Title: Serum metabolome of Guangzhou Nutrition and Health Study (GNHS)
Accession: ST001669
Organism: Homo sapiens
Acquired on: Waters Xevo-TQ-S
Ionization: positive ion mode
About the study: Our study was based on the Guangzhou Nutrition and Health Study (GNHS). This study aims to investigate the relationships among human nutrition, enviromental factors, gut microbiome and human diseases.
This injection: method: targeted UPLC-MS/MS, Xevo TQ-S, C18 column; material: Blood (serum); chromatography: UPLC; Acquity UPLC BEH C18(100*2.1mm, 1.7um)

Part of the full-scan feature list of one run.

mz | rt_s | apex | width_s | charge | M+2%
309.100 | 259 | 1.6e4 | 1 | - | -
324.100 | 259 | 2.2e4 | 2 | - | -
331.100 | 262 | 5.8e3 | 3 | - | -
324.100 | 264 | 2.2e4 | 2 | - | -
432.000 | 265 | 6.3e3 | 1 | - | -
309.100 | 265 | 1.1e4 | 1 | - | -
324.000 | 266 | 1.2e4 | 2 | - | -
406.990 | 267 | 1.3e6 | 3 | - | -
404.100 | 267 | 1.2e6 | 3 | - | -
318.100 | 268 | 6.6e3 | 2 | - | -
309.100 | 270 | 1.5e4 | 1 | - | -
432.000 | 271 | 1.1e4 | 2 | - | -
324.100 | 271 | 1.8e4 | 4 | - | -
362.100 | 271 | 2.6e3 | 1 | - | -
131.900 | 272 | 2.6e4 | 1 | - | -
318.100 | 273 | 4.0e4 | 1 | - | -
324.100 | 274 | 1.9e4 | 1 | - | -
309.100 | 276 | 3.7e5 | 4 | - | -
489.200 | 278 | 2.1e4 | 5 | - | -
290.000 | 279 | 1.2e4 | 5 | - | -
296.000 | 279 | 2.6e4 | 3 | - | -
318.100 | 280 | 1.8e5 | 3 | - | -
432.000 | 280 | 1.0e4 | 1 | - | -
131.900 | 282 | 6.0e3 | 3 | - | -
406.990 | 282 | 3.2e3 | 2 | - | -
331.100 | 286 | 1.4e4 | 3 | - | -
131.900 | 286 | 9.2e3 | 2 | - | -
404.100 | 286 | 7.7e3 | 2 | - | -
362.100 | 286 | 2.9e3 | 1 | - | -
344.100 | 287 | 1.3e4 | 3 | - | -
406.990 | 287 | 5.7e3 | 2 | - | -
324.100 | 289 | 2.4e4 | 3 | - | -
324.000 | 289 | 5.3e4 | 3 | - | -
367.200 | 289 | 4.0e3 | 4 | - | -
318.100 | 290 | 2.7e4 | 2 | - | -
432.000 | 290 | 1.5e4 | 2 | - | -
518.200 | 292 | 3.0e4 | 3 | - | -
309.100 | 292 | 1.8e4 | 4 | - | -
362.100 | 294 | 1.8e4 | 2 | - | -
318.100 | 294 | 3.9e4 | 4 | - | -
131.900 | 294 | 1.1e4 | 2 | - | -
309.100 | 298 | 1.6e4 | 2 | - | -
